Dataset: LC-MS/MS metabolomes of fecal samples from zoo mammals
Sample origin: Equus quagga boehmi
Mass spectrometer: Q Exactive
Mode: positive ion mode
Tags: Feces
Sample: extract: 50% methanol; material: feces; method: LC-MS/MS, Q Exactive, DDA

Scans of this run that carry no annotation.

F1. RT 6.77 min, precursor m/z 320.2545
71.9035: 0.03 / 80.9478: 0.03 / 115.0590: 0.03 / 170.1487: 0.03 / 177.8206: 0.02 / 184.8907: 0.03 / 192.9110: 0.11 / 210.9221: 0.09 / 215.9265: 0.11 / 233.9381: 0.06 / 320.2560: 1.00

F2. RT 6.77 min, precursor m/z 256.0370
95.0857: 0.04 / 113.0709: 1.00 / 170.0246: 0.20 / 171.0215: 0.92 / 187.0165: 0.72 / 189.0320: 0.62 / 191.0113: 0.05 / 191.0423: 0.06 / 205.0273: 0.08 / 209.0539: 0.20 / 212.0470: 0.06 / 215.0110: 0.60 / 232.9855: 0.04 / 233.0222: 0.32 / 256.0373: 0.07

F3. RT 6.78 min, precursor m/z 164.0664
82.0138: 0.19 / 100.0243: 1.00 / 105.0335: 0.08 / 115.0866: 0.16 / 118.0349: 0.35 / 121.9578: 0.04 / 123.0403: 0.19 / 141.0508: 0.07 / 149.0121: 0.07

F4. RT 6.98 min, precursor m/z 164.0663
82.0138: 0.20 / 100.0243: 1.00 / 105.0334: 0.09 / 115.0865: 0.10 / 118.0349: 0.33 / 123.0402: 0.17 / 141.0506: 0.08 / 149.0119: 0.06

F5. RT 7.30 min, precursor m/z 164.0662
82.0137: 0.18 / 100.0243: 1.00 / 105.0334: 0.10 / 115.0865: 0.10 / 118.0349: 0.33 / 123.0402: 0.21 / 141.0506: 0.08 / 149.0117: 0.04

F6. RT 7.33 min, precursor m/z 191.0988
105.9630: 1.00 / 126.9716: 0.04 / 128.0194: 0.16 / 140.9511: 0.10 / 141.9588: 0.04 / 149.0233: 0.12 / 149.9310: 0.10 / 149.9528: 0.36 / 167.9637: 0.20

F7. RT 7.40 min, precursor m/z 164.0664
82.0137: 0.23 / 100.0243: 1.00 / 105.0335: 0.16 / 115.0866: 0.10 / 118.0349: 0.34 / 123.0402: 0.19 / 141.0510: 0.08 / 149.0123: 0.04

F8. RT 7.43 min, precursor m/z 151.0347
69.9941: 0.04 / 78.9988: 0.11 / 87.0040: 0.24 / 88.0042: 0.73 / 97.0095: 0.53 / 99.0132: 0.05 / 100.0242: 0.14 / 108.0564: 0.20 / 110.0200: 0.13 / 111.0202: 1.00 / 113.0709: 0.17 / 113.9636: 0.12 / 115.9640: 0.23 / 119.0634: 0.55 / 120.0255: 0.05 / 128.0195: 0.10 / 131.9745: 0.06 / 133.9745: 0.14 / 138.9800: 0.15

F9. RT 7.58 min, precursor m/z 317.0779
196.9742: 0.35 / 214.9845: 0.18 / 219.9902: 1.00 / 238.0007: 0.24 / 253.0364: 0.24 / 261.0159: 0.05 / 271.0471: 0.18 / 276.0524: 0.37 / 294.0635: 0.07

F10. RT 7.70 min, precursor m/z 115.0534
56.0498: 0.13 / 58.0654: 1.00 / 87.0916: 0.67

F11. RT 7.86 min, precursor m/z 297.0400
113.0709: 0.97 / 171.0215: 0.50 / 187.0163: 0.34 / 189.0320: 0.27 / 201.0716: 0.21 / 205.0274: 0.08 / 212.0474: 0.10 / 215.0111: 1.00 / 228.0195: 0.42 / 229.0255: 0.07 / 229.9991: 0.05 / 230.0339: 0.08 / 233.0216: 0.47 / 233.8998: 0.06 / 251.0354: 0.04 / 256.0381: 0.12 / 274.0250: 0.27

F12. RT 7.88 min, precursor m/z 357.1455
52.0759: 0.09 / 56.0789: 0.09 / 89.9139: 0.09 / 113.0708: 1.00 / 165.7943: 0.11 / 204.0104: 0.09 / 244.8917: 0.13 / 245.0774: 0.42 / 251.8656: 0.20 / 286.9420: 0.15 / 292.9146: 0.13 / 309.8996: 0.22 / 310.8992: 0.22 / 315.1574: 0.20 / 357.1475: 0.41

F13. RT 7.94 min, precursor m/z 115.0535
56.0498: 0.13 / 58.0654: 1.00 / 87.0916: 0.69

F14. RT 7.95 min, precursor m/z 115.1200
56.0498: 0.13 / 58.0654: 1.00 / 87.0916: 0.65

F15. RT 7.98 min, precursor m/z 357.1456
113.0709: 0.23 / 251.8660: 0.05 / 255.2107: 0.53 / 273.2212: 1.00 / 292.9136: 0.06 / 309.8997: 0.05 / 357.1464: 0.17

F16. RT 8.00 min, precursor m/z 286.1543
118.9673: 0.04 / 184.8886: 0.08 / 202.9874: 0.05 / 204.9825: 0.42 / 220.9971: 0.09 / 221.9959: 0.07 / 222.9930: 1.00 / 234.9022: 0.05 / 235.8951: 0.07 / 246.0088: 0.15 / 258.2784: 0.07

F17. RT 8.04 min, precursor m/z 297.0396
113.0709: 0.86 / 171.0214: 0.48 / 187.0163: 0.36 / 189.0320: 0.29 / 201.0720: 0.13 / 205.0270: 0.09 / 212.0480: 0.10 / 215.0111: 1.00 / 228.0195: 0.44 / 229.0272: 0.05 / 230.0348: 0.07 / 233.0217: 0.50 / 251.0349: 0.04 / 256.0384: 0.14 / 274.0241: 0.20

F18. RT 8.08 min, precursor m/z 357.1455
80.9477: 0.21 / 113.0708: 1.00 / 120.1580: 0.17 / 264.8172: 0.16 / 292.9119: 0.22 / 304.9519: 0.19 / 310.8984: 0.29 / 315.2299: 0.17 / 357.1473: 0.22

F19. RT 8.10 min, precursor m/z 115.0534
56.0498: 0.15 / 58.0654: 1.00 / 87.0916: 0.68

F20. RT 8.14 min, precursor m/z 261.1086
80.9478: 0.08 / 113.0694: 0.08 / 119.1320: 0.08 / 178.9459: 0.30 / 196.9562: 0.10 / 261.1083: 1.00

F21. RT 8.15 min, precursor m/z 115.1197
56.0498: 0.13 / 58.0654: 1.00 / 87.0916: 0.62

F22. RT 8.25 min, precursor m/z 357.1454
80.9476: 0.29 / 99.0305: 0.21 / 113.0708: 1.00 / 113.0956: 0.22 / 146.1512: 0.21 / 218.9898: 0.20 / 357.1460: 0.36

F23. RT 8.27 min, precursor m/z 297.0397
113.0708: 0.61 / 171.0213: 0.49 / 187.0162: 0.30 / 189.0318: 0.22 / 205.0272: 0.09 / 212.0472: 0.07 / 215.0110: 1.00 / 228.0198: 0.16 / 233.0216: 0.44 / 256.0379: 0.12 / 256.2629: 0.10 / 274.0249: 0.09

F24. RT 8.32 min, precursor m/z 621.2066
453.2970: 1.00

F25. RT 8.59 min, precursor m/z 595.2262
62.9090: 0.05 / 532.2509: 0.07 / 577.2173: 0.26 / 595.2303: 1.00

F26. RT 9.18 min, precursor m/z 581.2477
134.1555: 0.04 / 146.1114: 0.03 / 153.8073: 0.02 / 175.1622: 0.03 / 303.2050: 0.03 / 371.1624: 0.12 / 522.8092: 0.03 / 563.2415: 0.19 / 581.2495: 1.00

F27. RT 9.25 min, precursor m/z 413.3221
63.0299: 0.01 / 64.0890: 0.01 / 66.9800: 0.01 / 80.9125: 0.01 / 90.9768: 0.02 / 278.8569: 0.01 / 371.1626: 0.21 / 372.1665: 0.18 / 413.3239: 1.00

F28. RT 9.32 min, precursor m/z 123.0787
81.0447: 0.05 / 82.0525: 1.00 / 123.0800: 0.08

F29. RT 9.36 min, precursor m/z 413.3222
63.9443: 0.02 / 81.9022: 0.02 / 109.8775: 0.02 / 204.1696: 0.02 / 371.1623: 0.20 / 372.1656: 0.14 / 413.3242: 1.00

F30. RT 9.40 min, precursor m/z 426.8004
58.9959: 0.04 / 90.9767: 1.00 / 204.9984: 0.06 / 210.0361: 0.05 / 340.8277: 0.06 / 385.1781: 0.10
